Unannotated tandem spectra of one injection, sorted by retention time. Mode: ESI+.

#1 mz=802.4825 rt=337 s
223.1302 <0.16>
362.1585 <0.16>
409.2921 <1.00>
410.2908 <0.33>
414.2189 <0.23>
414.2610 <0.30>
415.2686 <0.18>
418.2496 <0.18>
527.3076 <0.59>
528.3130 <0.18>
529.3058 <0.19>
543.2686 <0.44>
549.2885 <0.75>
550.2939 <0.20>
551.2595 <0.23>
561.2773 <0.24>
563.2874 <0.14>
699.4044 <0.13>
700.4014 <0.15>
799.4765 <0.18>
800.4255 <0.13>
800.4753 <0.20>

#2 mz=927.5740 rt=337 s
159.2029 <0.06>
409.2866 <0.09>
412.1855 <0.09>
414.2196 <0.13>
415.2325 <0.09>
418.2567 <0.07>
421.2257 <0.10>
421.2635 <0.09>
527.3052 <0.19>
528.3108 <0.09>
537.3436 <0.07>
540.3368 <1.00>
541.3429 <0.42>
542.3436 <0.14>
544.2804 <0.09>
549.2827 <0.08>
549.3325 <0.06>
561.2780 <0.07>
617.2776 <0.06>
897.2774 <0.07>
923.0035 <0.07>
925.4789 <0.06>

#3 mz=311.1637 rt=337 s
98.9740 <0.07>
112.0057 <0.06>
121.0622 <0.30>
152.0337 <0.06>
164.1042 <0.12>
196.0994 <0.11>
214.1081 <0.12>
229.0489 <0.11>
230.0485 <0.08>
232.0656 <0.09>
240.1251 <0.05>
246.1472 <0.07>
248.0566 <0.10>
262.0381 <0.08>
272.1379 <0.82>
274.1405 <0.06>
281.1449 <1.00>
282.1476 <0.08>
290.1496 <0.92>
291.1504 <0.08>
301.6743 <0.06>
308.2572 <0.07>

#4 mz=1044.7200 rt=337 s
361.1385 <0.07>
396.2077 <0.06>
414.2217 <0.13>
415.2236 <0.08>
430.1969 <0.09>
526.3194 <0.08>
527.3083 <0.30>
537.3370 <0.14>
539.3044 <0.07>
540.3385 <1.00>
541.3408 <0.37>
542.3383 <0.10>
543.2718 <0.71>
543.7732 <0.07>
544.2731 <0.24>
545.2712 <0.08>
549.2836 <0.06>
561.2815 <0.51>
562.2852 <0.07>
563.2839 <0.06>
795.9390 <0.07>
866.4656 <0.06>

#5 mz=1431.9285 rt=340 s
258.1787 <0.02>
549.2916 <0.02>
905.5318 <0.02>
927.5204 <1.00>
927.6729 <0.02>
928.5247 <0.48>
929.5303 <0.13>
930.5479 <0.05>

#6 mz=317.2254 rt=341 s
119.0867 <0.49>
121.0640 <0.92>
127.0319 <0.47>
133.1034 <0.56>
134.0995 <0.49>
149.0954 <0.47>
168.9921 <0.56>
179.0055 <0.52>
179.1805 <0.54>
189.1583 <0.78>
204.1279 <0.51>
204.1848 <0.49>
257.1246 <0.49>
266.1351 <1.00>
275.1323 <0.50>
281.1268 <0.51>
283.1426 <0.56>
285.1303 <0.53>
315.1486 <0.61>
315.1848 <0.58>
315.2210 <0.77>
315.2546 <0.66>

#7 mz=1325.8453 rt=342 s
374.2403 <0.04>
460.1954 <0.04>
501.2670 <0.05>
530.3288 <0.03>
549.2816 <0.06>
685.4491 <0.04>
724.8513 <0.03>
802.4257 <0.06>
804.4458 <0.04>
817.9133 <0.04>
818.4484 <0.03>
825.4269 <0.05>
887.4698 <0.03>
927.5248 <1.00>
928.5193 <0.46>
929.5286 <0.25>
930.5508 <0.04>
953.8359 <0.04>
1055.9364 <0.04>
1075.5952 <0.04>
1076.6078 <0.04>
1135.4552 <0.03>

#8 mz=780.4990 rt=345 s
91.0484 <0.27>
134.0946 <1.00>
180.0979 <0.43>
198.1140 <0.31>
220.1640 <0.46>
238.1830 <0.31>
248.1278 <0.41>
262.1323 <0.28>
263.0979 <0.28>
274.1413 <0.28>
297.2181 <0.41>
318.1977 <0.41>
331.2003 <0.38>
332.1944 <0.38>
359.2006 <0.45>
362.2271 <0.28>
396.2488 <0.30>
457.2791 <0.28>
458.2643 <0.49>
612.1710 <0.38>
743.8240 <0.28>
778.4198 <0.34>

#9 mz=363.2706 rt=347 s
128.0792 <0.03>
176.0926 <0.03>
185.1381 <0.03>
223.1662 <0.03>
226.9462 <0.03>
263.1657 <0.04>
271.2535 <0.03>
278.0348 <0.03>
278.2188 <0.03>
281.1564 <0.03>
281.1931 <0.03>
289.1866 <0.03>
291.7059 <0.03>
299.1715 <0.03>
300.2039 <0.03>
302.1174 <0.03>
303.1873 <0.03>
317.2160 <0.03>
326.8365 <0.03>
336.7114 <0.03>
361.1130 <0.03>
361.2345 <1.00>

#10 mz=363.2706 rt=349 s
121.0698 <0.03>
137.0541 <0.02>
164.1020 <0.02>
187.0033 <0.02>
195.1129 <0.02>
197.0219 <0.04>
212.9944 <0.03>
226.9505 <0.03>
235.9324 <0.02>
237.0864 <0.02>
239.7292 <0.02>
245.0526 <0.02>
255.0891 <0.02>
276.1432 <0.03>
277.0667 <0.02>
279.0380 <0.02>
285.7976 <0.02>
317.2090 <0.03>
321.1548 <0.03>
335.2923 <0.03>
361.1258 <0.02>
361.2343 <1.00>

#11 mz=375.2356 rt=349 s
135.1200 <0.15>
164.1069 <1.00>
165.1115 <0.14>
193.1247 <0.21>
206.0259 <0.14>
238.1663 <0.13>
253.1759 <0.15>
257.1786 <0.13>
281.1532 <0.15>
297.1805 <0.22>
299.1611 <0.16>
308.2018 <0.14>
312.0608 <0.19>
313.2397 <0.16>
315.1341 <0.13>
329.1701 <0.91>
330.1777 <0.23>
335.2085 <0.14>
344.2584 <0.16>
346.2378 <0.27>
347.2398 <0.21>
355.8463 <0.14>

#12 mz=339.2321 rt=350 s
110.1056 <0.07>
165.0515 <0.56>
166.0568 <0.16>
179.0664 <0.08>
201.1423 <0.09>
221.1533 <0.18>
226.0817 <0.61>
227.0834 <0.08>
241.1087 <0.19>
275.1958 <0.08>
277.1827 <0.09>
289.1760 <0.21>
291.1858 <0.15>
295.1604 <0.16>
299.1609 <1.00>
299.2069 <0.09>
300.1644 <0.19>
317.1730 <0.09>
321.2033 <0.20>
322.2065 <0.07>
337.0988 <0.07>
337.2340 <0.09>

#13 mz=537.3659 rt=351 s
164.1071 <0.73>
201.0936 <0.81>
203.1337 <1.00>
323.1513 <0.67>
343.1441 <0.81>
344.1850 <0.65>
384.4603 <0.68>
387.0403 <0.67>
401.1450 <0.86>
409.7089 <0.86>
410.2086 <0.68>
413.1404 <0.68>
416.1881 <0.65>
435.0959 <0.87>
464.2043 <0.70>
467.2976 <0.67>
467.7918 <0.67>
480.4939 <0.84>
483.9904 <0.65>
494.1135 <0.75>
501.3423 <0.75>
528.4919 <0.81>

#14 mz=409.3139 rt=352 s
121.1018 <0.64>
134.0969 <0.58>
152.0379 <0.34>
170.0573 <0.44>
211.0698 <0.39>
239.0330 <0.38>
277.1690 <0.34>
326.0128 <0.36>
329.2587 <0.37>
339.1800 <0.62>
343.2187 <0.37>
350.2067 <0.36>
353.0581 <0.48>
361.1935 <0.76>
362.1889 <0.46>
363.2047 <0.44>
366.6989 <0.38>
371.1610 <1.00>
381.2023 <0.36>
391.2411 <0.46>
406.2684 <0.64>
407.2359 <0.45>

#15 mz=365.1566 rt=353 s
105.0666 <0.08>
109.0626 <0.09>
161.1323 <0.07>
171.1100 <0.08>
185.0919 <0.08>
197.1027 <0.10>
197.1306 <0.08>
213.0958 <0.10>
217.0860 <0.07>
238.1061 <0.07>
239.0545 <0.07>
256.0815 <0.07>
287.1769 <0.11>
287.3167 <0.14>
301.2183 <0.08>
326.0591 <0.08>
340.0133 <0.09>
342.1857 <0.09>
344.7640 <0.08>
347.2504 <0.10>
362.2387 <0.21>
363.2469 <1.00>

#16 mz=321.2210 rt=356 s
102.0688 <0.16>
121.0645 <0.26>
121.1017 <0.16>
123.1118 <0.15>
135.1185 <0.25>
162.9712 <0.20>
169.1422 <0.17>
199.1340 <0.23>
203.1758 <0.16>
205.1665 <0.17>
214.9125 <0.17>
215.1402 <0.19>
273.1860 <0.20>
275.1988 <0.65>
276.2061 <0.22>
277.1390 <0.17>
277.2128 <0.25>
310.1434 <0.18>
318.1637 <0.16>
319.0971 <0.26>
319.1711 <0.38>
319.2219 <1.00>

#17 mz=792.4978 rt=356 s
121.0973 <0.41>
127.0068 <0.41>
164.9927 <0.43>
166.0580 <0.42>
185.1351 <0.40>
226.9555 <0.53>
306.1710 <0.41>
365.1377 <0.45>
366.1005 <0.41>
390.1962 <1.00>
390.3277 <0.40>
408.2148 <0.47>
425.2417 <0.44>
442.1937 <0.48>
563.2645 <0.41>
574.2193 <0.43>
604.5512 <0.44>
690.4247 <0.44>
693.4270 <0.49>
695.3361 <0.68>
735.4344 <0.41>
737.4854 <0.46>

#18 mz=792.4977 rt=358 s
177.1158 <0.26>
185.1025 <0.27>
201.0479 <0.26>
212.1321 <0.28>
281.1325 <0.27>
288.9211 <0.52>
333.1884 <0.26>
390.1997 <1.00>
391.2062 <0.50>
413.2162 <0.29>
478.1683 <0.34>
478.2398 <0.27>
479.1717 <0.30>
608.9976 <0.27>
678.3511 <0.52>
689.4208 <0.56>
690.4273 <0.28>
694.3321 <0.31>
695.3384 <0.36>
735.4247 <0.53>
736.4351 <0.32>
739.3618 <0.26>

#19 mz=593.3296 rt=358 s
128.1059 <0.42>
135.0426 <0.75>
138.0902 <0.43>
164.0656 <0.44>
166.0849 <0.76>
188.0631 <0.37>
194.9957 <0.41>
248.0897 <1.00>
265.1351 <0.55>
279.1438 <0.75>
286.1441 <0.42>
312.1690 <0.39>
317.2037 <0.51>
343.3166 <0.40>
372.2506 <0.65>
479.3285 <0.41>
480.2438 <0.62>
542.3015 <0.47>
544.3381 <0.42>
557.3172 <0.86>
590.4041 <0.48>
591.2761 <0.45>

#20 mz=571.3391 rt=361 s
144.0574 <0.12>
166.0848 <0.13>
171.0196 <0.11>
202.0615 <0.34>
248.0856 <0.12>
283.0824 <0.21>
308.1828 <0.17>
408.2272 <0.33>
409.2335 <0.13>
410.2235 <0.15>
414.2676 <0.36>
426.2376 <0.23>
427.2377 <0.12>
440.2509 <0.18>
441.2658 <0.18>
458.2650 <1.00>
459.2713 <0.13>
460.2599 <0.21>
553.3034 <0.21>
554.3076 <0.24>
555.2985 <0.19>
569.3161 <0.15>

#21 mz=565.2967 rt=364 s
134.0586 <0.45>
135.0418 <1.00>
138.0841 <0.41>
166.0841 <0.95>
198.1996 <0.34>
208.0906 <0.49>
215.1345 <0.34>
220.1034 <0.33>
248.0901 <0.55>
249.0943 <0.48>
259.0778 <0.32>
289.0941 <0.34>
301.1127 <0.72>
305.0628 <0.55>
307.0579 <0.61>
337.0838 <0.38>
383.2004 <0.36>
431.2058 <0.36>
529.2833 <0.39>
530.2905 <0.33>
562.3969 <0.33>
563.3761 <0.49>

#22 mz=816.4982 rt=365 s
138.8633 <0.48>
177.0922 <0.52>
226.9490 <0.60>
281.1696 <0.58>
289.1719 <0.51>
390.2102 <0.69>
396.3317 <0.52>
399.2215 <0.48>
427.2473 <0.65>
473.1746 <0.49>
479.2246 <0.59>
490.5932 <0.58>
635.3984 <0.56>
646.3470 <0.49>
655.4055 <0.59>
678.3395 <0.49>
713.4366 <0.49>
714.4304 <0.80>
759.4342 <0.80>
772.4397 <0.57>
786.4639 <0.62>
812.5301 <1.00>

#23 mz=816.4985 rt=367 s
134.0969 <0.40>
202.0767 <0.36>
205.1182 <0.37>
316.1291 <0.42>
362.2685 <0.47>
374.2610 <0.38>
381.1965 <0.44>
390.1960 <1.00>
427.1855 <0.39>
505.1367 <0.40>
512.5895 <0.36>
564.2905 <0.37>
678.3547 <0.40>
694.3387 <0.73>
695.3414 <0.41>
713.4221 <0.74>
714.4216 <0.67>
723.9069 <0.45>
739.3951 <0.39>
759.4210 <0.70>
795.4926 <0.50>
814.4290 <0.52>

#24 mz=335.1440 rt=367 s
113.0614 <0.38>
135.0759 <0.37>
147.0775 <0.30>
191.0364 <0.33>
210.1311 <0.30>
211.2058 <0.32>
227.0569 <0.29>
237.1719 <0.34>
253.0932 <0.33>
258.2807 <1.00>
260.1328 <0.36>
270.9124 <0.39>
291.1994 <0.72>
292.9034 <0.29>
310.9363 <0.41>
316.2406 <0.36>
317.0410 <0.29>
332.2993 <0.30>
333.2019 <0.60>
333.2723 <0.47>

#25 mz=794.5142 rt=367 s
134.0941 <1.00>
198.1149 <0.34>
220.1682 <0.25>
221.1694 <0.21>
242.9879 <0.20>
262.1407 <0.36>
263.1543 <0.19>
331.2000 <0.39>
359.1943 <0.40>
374.2494 <0.19>
396.2128 <0.19>
402.1856 <0.21>
409.2532 <0.19>
444.2803 <0.27>
472.2773 <0.31>
473.2829 <0.34>
473.7851 <0.24>
509.3035 <0.26>
547.3211 <0.33>
577.4483 <0.21>
658.3333 <0.20>
792.4448 <0.47>

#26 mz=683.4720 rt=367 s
135.0088 <0.63>
161.0136 <0.75>
166.0889 <0.75>
176.1188 <0.71>
195.1210 <0.63>
213.0610 <0.60>
214.1402 <0.60>
243.1245 <0.68>
266.0923 <1.00>
287.1177 <0.60>
293.2093 <0.83>
295.1319 <0.60>
359.2141 <0.67>
361.2398 <0.70>
407.1783 <0.71>
408.3024 <0.67>
423.1351 <0.86>
476.1057 <0.63>
519.3102 <0.68>
596.1591 <0.81>
619.9212 <0.62>
631.8013 <0.68>

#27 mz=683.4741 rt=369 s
147.1210 <0.58>
164.1075 <0.44>
202.0739 <0.45>
288.0932 <0.58>
318.8083 <0.48>
332.8692 <0.47>
361.2362 <0.73>
369.3182 <0.50>
371.1646 <0.45>
385.2293 <0.49>
397.2158 <0.47>
408.3099 <0.79>
411.1156 <0.46>
417.2074 <0.60>
435.2282 <0.46>
512.2753 <0.52>
516.9155 <0.45>
541.7786 <1.00>
547.1285 <0.50>
575.4462 <0.67>
653.9948 <0.45>
679.4891 <0.48>

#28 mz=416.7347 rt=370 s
128.9591 <0.43>
134.0940 <0.94>
151.0188 <0.44>
163.1294 <0.40>
192.1826 <0.43>
220.1650 <1.00>
235.0750 <0.57>
258.1113 <0.53>
286.1003 <0.40>
322.6580 <0.40>
332.9420 <0.43>
336.2586 <0.40>
344.1400 <0.40>
346.1330 <0.40>
348.1614 <0.40>
349.1574 <0.45>
358.2267 <0.49>
365.2105 <0.50>
378.1819 <0.40>
379.1865 <0.40>
406.1575 <0.44>
414.2882 <0.40>

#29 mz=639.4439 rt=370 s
129.0563 <0.61>
259.1163 <0.63>
281.2264 <0.59>
285.2392 <0.58>
296.1827 <0.58>
350.9001 <0.68>
352.1016 <0.61>
361.2328 <1.00>
375.2591 <0.62>
380.2026 <0.57>
430.7556 <0.57>
445.4858 <0.57>
450.2404 <0.61>
487.2181 <0.57>
494.3566 <0.66>
513.2660 <0.72>
539.2986 <0.66>
578.6019 <0.57>
595.2996 <0.70>
618.0004 <0.64>
636.1848 <0.61>
637.1956 <0.80>

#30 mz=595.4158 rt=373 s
121.1003 <0.54>
168.1056 <0.64>
253.0928 <0.68>
256.2977 <0.53>
302.1096 <0.52>
312.3341 <0.54>
317.2070 <0.49>
331.1713 <0.64>
366.1649 <0.49>
371.1557 <1.00>
397.3737 <0.49>
416.7059 <0.66>
417.1977 <0.64>
421.2123 <0.48>
429.6895 <0.67>
431.3496 <0.55>
434.1609 <0.49>
443.2527 <0.51>
509.2670 <0.91>
540.7032 <0.56>
582.5472 <0.60>
589.1607 <0.53>

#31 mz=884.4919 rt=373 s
121.0731 <0.09>
161.0588 <0.09>
245.1267 <0.08>
262.1521 <0.12>
310.1186 <0.08>
434.9284 <0.10>
450.2231 <0.09>
454.1252 <0.09>
589.3547 <0.10>
610.1766 <0.09>
610.3157 <0.11>
651.7509 <0.08>
657.3520 <0.09>
779.6675 <0.08>
816.4518 <1.00>
817.4536 <0.46>
818.4515 <0.16>
819.4669 <0.11>
838.4230 <0.19>
839.4693 <0.09>
880.4387 <0.10>
881.4193 <0.10>

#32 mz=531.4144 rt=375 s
157.0604 <0.31>
164.1068 <0.30>
220.9355 <0.26>
266.1635 <0.29>
279.2236 <0.29>
289.9268 <0.31>
307.1328 <0.31>
331.0883 <0.30>
360.2896 <0.27>
371.2442 <0.31>
393.1836 <0.29>
399.1694 <0.31>
403.2148 <0.33>
417.2191 <0.29>
417.7110 <0.39>
418.7083 <0.37>
425.2088 <0.33>
457.3250 <0.27>
460.2494 <0.29>
468.1868 <0.40>
529.3661 <1.00>
529.4246 <0.27>

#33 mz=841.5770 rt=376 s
164.1042 <0.57>
197.1332 <0.76>
235.0766 <0.60>
262.1490 <0.56>
268.2944 <0.67>
337.2258 <0.86>
343.2133 <0.58>
367.2013 <0.71>
367.6824 <0.68>
402.1971 <0.63>
498.3085 <0.79>
499.2976 <0.58>
506.3311 <0.67>
585.2827 <0.78>
651.2839 <0.61>
741.4196 <0.60>
755.6534 <0.57>
771.4814 <0.57>
794.4787 <1.00>
795.4772 <0.94>
796.4630 <0.74>
839.5176 <0.64>

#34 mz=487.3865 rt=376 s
199.0240 <0.12>
216.9216 <0.09>
226.1338 <0.11>
244.0903 <0.10>
255.1679 <0.09>
302.1721 <0.09>
306.1534 <0.09>
332.2299 <0.10>
359.2099 <0.10>
360.2253 <0.14>
379.1083 <0.12>
410.2196 <0.10>
411.1917 <0.09>
416.7058 <0.28>
419.2395 <0.09>
426.1408 <0.10>
429.7475 <0.10>
445.6825 <0.10>
460.1596 <0.12>
470.1353 <0.09>
484.2563 <0.10>
485.3435 <1.00>

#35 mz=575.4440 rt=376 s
121.1016 <0.14>
154.9993 <0.14>
220.1666 <0.20>
250.1379 <0.12>
322.1616 <0.14>
323.6771 <0.13>
331.6642 <0.13>
365.1964 <0.22>
366.1841 <0.13>
373.6793 <0.14>
374.2220 <0.18>
416.7113 <1.00>
417.2129 <0.77>
417.7105 <0.22>
421.2289 <0.13>
426.2065 <0.13>
428.6919 <0.13>
429.7516 <0.13>
447.2629 <0.12>
498.2042 <0.14>
534.6855 <0.14>
573.3937 <0.67>

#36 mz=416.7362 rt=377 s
121.0999 <0.30>
134.0948 <1.00>
152.1060 <0.27>
202.0518 <0.26>
220.1689 <0.64>
224.0983 <0.40>
235.0714 <0.82>
277.0836 <0.27>
303.1361 <0.51>
321.1476 <0.26>
322.1604 <0.31>
337.2340 <0.21>
349.1412 <0.25>
355.6539 <0.28>
362.1779 <0.28>
363.1712 <0.24>
365.1986 <0.54>
369.1899 <0.21>
388.1978 <0.31>
406.1644 <0.38>
409.7107 <0.29>
410.2173 <0.22>

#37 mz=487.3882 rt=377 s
138.0437 <0.11>
151.0945 <0.08>
227.1289 <0.14>
251.1024 <0.14>
266.1670 <0.09>
315.0808 <0.09>
352.2359 <0.09>
358.2416 <0.10>
359.2029 <0.09>
365.1441 <0.11>
375.2667 <0.11>
398.4743 <0.13>
408.1911 <0.09>
408.3439 <0.09>
417.7116 <0.09>
424.1798 <0.09>
429.2532 <0.10>
429.3480 <0.13>
466.2600 <0.10>
485.1991 <0.09>
485.3429 <1.00>
485.7810 <0.12>

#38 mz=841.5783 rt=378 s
129.0721 <0.40>
224.0648 <0.35>
294.1173 <0.43>
295.2003 <0.36>
301.1769 <0.42>
312.1448 <0.42>
331.1973 <0.39>
367.2065 <1.00>
368.1968 <0.49>
397.2952 <0.42>
416.7197 <0.37>
417.2196 <0.40>
425.6896 <0.36>
481.1917 <0.41>
497.3070 <0.51>
585.3068 <0.47>
586.2801 <0.39>
794.4751 <0.55>
805.9738 <0.36>
838.4777 <0.35>
839.5733 <0.74>
839.9324 <0.48>

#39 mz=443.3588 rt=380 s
121.1171 <0.18>
122.1070 <0.14>
165.0875 <0.17>
211.0667 <0.17>
221.1576 <0.15>
261.1642 <0.18>
279.1940 <0.14>
285.1684 <0.16>
293.1691 <0.14>
316.1982 <0.13>
351.1049 <0.16>
375.1933 <0.14>
375.2435 <0.15>
383.1692 <0.13>
400.6703 <0.17>
416.7120 <0.32>
424.7004 <0.20>
429.0882 <0.14>
439.2067 <0.14>
441.1567 <0.20>
441.2403 <0.14>
441.3160 <1.00>

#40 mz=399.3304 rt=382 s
120.0786 <0.24>
134.0928 <0.32>
142.0833 <0.23>
152.1052 <0.26>
164.1070 <0.48>
220.0430 <0.22>
246.0786 <0.22>
268.2134 <0.26>
289.6833 <0.26>
290.1815 <0.32>
306.1331 <0.27>
319.1604 <0.22>
319.2236 <0.27>
321.1996 <0.23>
322.2077 <0.23>
359.1856 <0.23>
363.2542 <0.22>
364.2526 <0.28>
372.2655 <0.26>
393.2434 <0.24>
397.2404 <0.23>
397.2891 <1.00>

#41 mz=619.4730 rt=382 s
166.0864 <0.77>
186.9161 <0.75>
204.0991 <0.89>
206.0744 <0.75>
218.0461 <0.89>
226.9460 <0.77>
229.1702 <0.91>
250.1006 <0.87>
268.0342 <0.85>
316.0178 <0.91>
320.1674 <0.89>
337.2337 <0.81>
396.2408 <0.85>
415.1895 <1.00>
416.6844 <0.98>
417.0856 <0.83>
421.1928 <0.81>
423.7169 <0.79>
513.2118 <0.81>
529.8696 <0.81>
534.3663 <0.92>
578.1663 <0.77>

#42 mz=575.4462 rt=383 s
135.0404 <0.35>
137.0557 <0.31>
154.0843 <0.28>
188.0636 <0.33>
197.8498 <0.30>
202.0827 <0.28>
211.0615 <0.34>
301.1256 <0.30>
322.2081 <0.30>
322.6906 <0.31>
388.2042 <0.42>
398.2008 <0.28>
416.7152 <0.50>
417.2097 <0.41>
425.2058 <0.32>
446.1167 <0.29>
453.9869 <0.41>
483.2334 <0.28>
495.2292 <0.28>
545.5104 <0.31>
573.3458 <0.35>
573.4005 <1.00>

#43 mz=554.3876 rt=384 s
165.0750 <0.15>
182.0746 <0.14>
186.0927 <0.17>
200.0986 <0.15>
222.1180 <0.16>
223.1306 <0.16>
245.0839 <0.16>
248.0936 <0.13>
269.0978 <0.16>
276.1962 <0.14>
279.1113 <0.16>
279.2011 <0.18>
330.9190 <0.18>
335.7737 <0.14>
373.2266 <0.15>
418.2608 <0.21>
440.2258 <0.23>
443.3088 <0.15>
463.2573 <0.14>
489.1567 <0.14>
551.3538 <1.00>
552.3486 <0.42>

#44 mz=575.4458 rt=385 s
125.0609 <0.32>
181.0448 <0.47>
189.0694 <0.32>
212.0515 <0.31>
234.0988 <0.35>
248.0919 <0.40>
284.1783 <0.39>
286.0838 <0.34>
296.1693 <0.38>
316.3898 <0.45>
328.3786 <0.36>
404.2328 <0.31>
421.1974 <0.31>
440.9693 <0.35>
455.7867 <0.33>
479.2586 <0.49>
502.7695 <0.46>
534.6824 <0.30>
548.2518 <0.32>
572.3396 <0.68>
573.3130 <0.32>
573.3965 <1.00>

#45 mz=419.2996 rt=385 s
130.1259 <0.38>
133.0849 <1.00>
155.0667 <0.39>
156.1169 <0.34>
161.1225 <0.32>
177.1158 <0.55>
219.1174 <0.42>
239.1474 <0.53>
241.1768 <0.44>
251.1217 <0.33>
293.1328 <0.42>
319.1358 <0.33>
327.1463 <0.39>
329.1509 <0.36>
345.2489 <0.35>
359.1883 <0.48>
363.3116 <0.32>
375.2209 <0.44>
380.1719 <0.32>
406.2156 <0.33>
416.7165 <0.39>
417.7107 <0.32>

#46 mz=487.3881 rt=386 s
147.0873 <0.09>
160.1361 <0.09>
167.1423 <0.14>
207.0957 <0.08>
242.7276 <0.09>
248.8307 <0.07>
251.1247 <0.09>
310.1825 <0.08>
329.9274 <0.08>
332.2379 <0.08>
349.1649 <0.08>
353.2042 <0.08>
366.0478 <0.08>
368.8252 <0.09>
374.2189 <0.08>
392.7582 <0.10>
406.1591 <0.08>
453.5201 <0.10>
458.5311 <0.09>
485.2898 <0.08>
485.3424 <1.00>
485.7937 <0.08>

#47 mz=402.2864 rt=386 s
94.9294 <0.04>
121.0624 <0.04>
135.0798 <0.04>
149.0825 <0.08>
155.1401 <0.05>
163.0952 <0.03>
163.8497 <0.03>
164.1055 <1.00>
165.1079 <0.20>
169.1243 <0.03>
172.0929 <0.05>
267.9398 <0.03>
274.1688 <0.03>
336.2854 <0.04>
359.2210 <0.03>
374.2689 <0.43>
374.3104 <0.04>
375.2716 <0.08>
387.1889 <0.03>
399.3059 <0.50>
400.2379 <0.03>
400.3110 <0.16>

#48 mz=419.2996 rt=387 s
157.0881 <0.51>
161.1198 <0.55>
171.0587 <0.41>
177.1132 <1.00>
196.0760 <0.44>
207.0957 <0.84>
235.0771 <0.50>
239.1463 <0.44>
246.2567 <0.47>
249.0599 <0.44>
264.1190 <0.43>
281.1464 <0.39>
286.9055 <0.40>
291.0875 <0.40>
293.1249 <0.39>
301.1978 <0.46>
306.1018 <0.41>
349.0571 <0.41>
357.1013 <0.57>
366.2115 <0.44>
374.2189 <0.39>
390.3008 <0.42>

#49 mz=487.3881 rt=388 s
132.0535 <0.06>
137.0656 <0.07>
164.1037 <0.13>
190.0857 <0.07>
247.2006 <0.06>
259.1161 <0.06>
275.9874 <0.07>
298.1244 <0.06>
298.7604 <0.06>
300.1140 <0.07>
317.9062 <0.07>
320.1636 <0.08>
350.2551 <0.06>
358.2396 <0.22>
363.2540 <0.08>
371.1678 <0.07>
380.2140 <0.07>
403.1535 <0.07>
425.2261 <0.06>
436.7574 <0.07>
485.2754 <0.08>
485.3430 <1.00>

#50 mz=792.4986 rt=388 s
133.0985 <0.36>
134.0963 <0.39>
151.1116 <0.34>
177.1398 <0.41>
180.1121 <0.37>
262.1433 <0.35>
264.1622 <0.48>
285.2390 <0.37>
359.1956 <0.49>
363.2481 <1.00>
364.2522 <0.35>
403.2200 <0.32>
423.6838 <0.33>
474.2617 <0.41>
489.2407 <0.35>
492.1814 <0.32>
508.2054 <0.35>
569.3136 <0.34>
679.3477 <0.33>
686.2502 <0.33>
694.3347 <0.42>
721.3975 <0.33>

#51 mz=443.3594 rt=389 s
160.2014 <0.03>
229.0730 <0.03>
232.1202 <0.03>
239.1469 <0.03>
289.1245 <0.03>
289.2159 <0.03>
295.0954 <0.04>
295.1721 <0.03>
342.3110 <0.03>
343.2115 <0.03>
361.2246 <0.03>
363.2412 <0.05>
441.2651 <0.07>
441.3169 <1.00>
441.7625 <0.04>

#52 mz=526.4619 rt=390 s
132.9837 <0.36>
133.0824 <0.34>
173.0839 <0.39>
177.1142 <0.40>
177.9540 <0.33>
193.1300 <0.36>
227.2429 <0.31>
239.1099 <0.47>
275.0624 <0.32>
279.1607 <0.44>
286.1810 <0.41>
313.0456 <0.33>
313.1865 <0.39>
327.1976 <0.33>
344.9452 <0.37>
388.7292 <0.30>
391.7015 <0.31>
448.7303 <0.42>
489.3200 <0.30>
497.7385 <0.45>
509.4077 <1.00>
524.6230 <0.35>

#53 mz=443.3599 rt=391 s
185.1487 <0.06>
211.0620 <0.07>
441.2691 <0.07>
441.3161 <1.00>
441.7675 <0.09>

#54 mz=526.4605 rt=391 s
194.9459 <0.18>
221.1280 <0.31>
223.1272 <0.16>
227.2458 <0.22>
239.1468 <0.16>
249.1162 <0.22>
268.9896 <0.19>
288.9248 <0.16>
291.1280 <0.21>
294.7046 <0.23>
295.2105 <0.22>
296.1824 <0.17>
309.2890 <0.18>
313.2710 <0.17>
327.2035 <0.40>
360.2408 <0.21>
360.7434 <0.19>
507.1336 <0.19>
509.3979 <1.00>
510.4051 <0.38>
511.4075 <0.30>
521.3094 <0.17>

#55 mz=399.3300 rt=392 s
109.1012 <0.03>
118.0743 <0.03>
136.0353 <0.03>
211.0178 <0.04>
213.0291 <0.04>
230.1564 <0.03>
256.9550 <0.03>
289.1076 <0.03>
296.1140 <0.03>
297.1047 <0.03>
318.2045 <0.03>
321.2005 <0.08>
323.2133 <0.10>
324.2328 <0.03>
361.2352 <0.06>
363.2427 <0.07>
365.2624 <0.05>
375.3014 <0.03>
379.6555 <0.03>
397.2103 <0.07>
397.2916 <1.00>
397.7210 <0.03>

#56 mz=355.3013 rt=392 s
125.0964 <0.18>
151.1068 <0.19>
151.1459 <0.16>
168.9146 <0.13>
177.7921 <0.17>
195.1378 <0.14>
207.1357 <0.15>
209.1111 <0.24>
250.9006 <0.15>
267.1290 <0.14>
271.1484 <0.13>
271.8206 <0.13>
279.1930 <0.11>
291.1892 <0.13>
309.2182 <0.30>
311.3331 <0.14>
324.2794 <0.13>
330.1441 <0.16>
336.6892 <0.19>
343.6970 <0.15>
353.2642 <1.00>

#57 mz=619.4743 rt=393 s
138.0878 <0.47>
180.1726 <0.65>
183.0586 <0.64>
201.0877 <0.51>
204.0905 <0.58>
213.1250 <0.53>
241.0930 <0.47>
248.0887 <1.00>
249.0975 <0.47>
279.1974 <0.59>
313.2464 <0.52>
319.2243 <0.55>
321.2009 <0.51>
349.7935 <0.57>
405.4172 <0.51>
441.2780 <0.57>
459.4433 <0.51>
551.2376 <0.48>
554.3823 <0.53>
555.8265 <0.48>
583.3360 <0.52>
617.4153 <0.66>

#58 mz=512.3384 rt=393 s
164.0993 <0.08>
168.1576 <0.08>
173.0826 <0.08>
177.1143 <0.18>
207.0669 <0.10>
223.1293 <0.30>
231.1116 <0.08>
287.1515 <0.08>
307.1018 <0.09>
322.6686 <0.10>
327.1911 <0.15>
328.1993 <0.15>
344.1930 <1.00>
345.1979 <0.40>
362.2458 <0.08>
380.2129 <0.18>
382.2441 <0.08>
389.2082 <0.09>
439.3819 <0.08>
443.3165 <0.08>
509.4005 <0.14>
510.3960 <0.15>

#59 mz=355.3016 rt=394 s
88.0765 <0.16>
99.0770 <0.12>
107.0816 <0.12>
121.0624 <0.11>
153.0851 <0.13>
155.1037 <0.11>
187.0004 <0.12>
194.1270 <0.14>
206.0657 <0.14>
209.1082 <0.14>
226.0803 <0.11>
251.1277 <0.11>
261.1321 <0.14>
277.2188 <0.12>
279.1989 <0.13>
289.1922 <0.13>
316.7470 <0.12>
319.2491 <0.15>
336.2511 <0.12>
351.2355 <0.14>
353.1629 <0.11>
353.2645 <1.00>

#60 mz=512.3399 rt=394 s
173.0918 <0.08>
174.0962 <0.09>
177.1114 <0.13>
178.1107 <0.09>
223.1267 <0.22>
227.2459 <0.07>
232.0998 <0.09>
233.0977 <0.08>
234.1837 <0.07>
239.1420 <0.08>
257.0986 <0.11>
271.0959 <0.08>
298.1003 <0.07>
327.2019 <0.13>
329.1179 <0.10>
344.1930 <1.00>
345.1958 <0.33>
360.8153 <0.08>
380.2227 <0.09>
381.1344 <0.08>
422.8568 <0.09>
510.4081 <0.17>

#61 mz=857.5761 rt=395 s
314.2798 <0.09>
371.1602 <0.08>
388.1421 <0.07>
415.1530 <0.08>
497.3069 <0.19>
498.3061 <0.08>
569.3320 <0.15>
571.3414 <0.08>
583.3452 <0.20>
584.3415 <0.07>
611.3393 <0.08>
625.3870 <0.08>
708.4321 <0.15>
709.4400 <0.13>
725.4498 <0.14>
726.4486 <0.08>
727.4571 <0.10>
811.4791 <1.00>
812.4814 <0.34>
813.4731 <0.24>
840.5186 <0.09>
855.5226 <0.11>

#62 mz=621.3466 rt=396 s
114.0116 <0.05>
135.0436 <0.07>
138.0913 <0.05>
154.1187 <0.07>
166.0851 <0.10>
188.0672 <0.07>
193.0019 <0.05>
248.0900 <0.25>
279.1302 <0.08>
301.1172 <0.06>
336.2546 <0.10>
354.3047 <0.05>
448.3011 <0.09>
450.3153 <0.06>
470.2788 <0.14>
474.2246 <0.07>
509.2669 <0.06>
530.5020 <0.05>
583.3329 <0.13>
601.1118 <0.05>
619.3118 <1.00>
619.4389 <0.93>

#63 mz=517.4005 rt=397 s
173.0762 <0.83>
183.0613 <0.91>
220.1141 <0.96>
263.1107 <0.91>
284.1444 <0.89>
287.0538 <0.83>
289.1855 <0.81>
297.1459 <0.83>
298.1039 <0.91>
315.2222 <0.81>
330.0647 <0.81>
363.7209 <0.83>
392.9001 <0.89>
397.1763 <0.74>
399.1819 <1.00>
423.2049 <0.75>
426.0553 <0.77>
433.7224 <0.91>
443.6687 <0.83>
459.2472 <0.74>
508.0532 <0.81>
515.2421 <0.94>

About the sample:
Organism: Cyanobacteria
Mass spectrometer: maXis
Preparation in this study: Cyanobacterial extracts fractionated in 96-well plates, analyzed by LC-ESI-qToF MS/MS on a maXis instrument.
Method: LC-ESI-qToF MS/MS, maXis
Title: Cyanobacteria
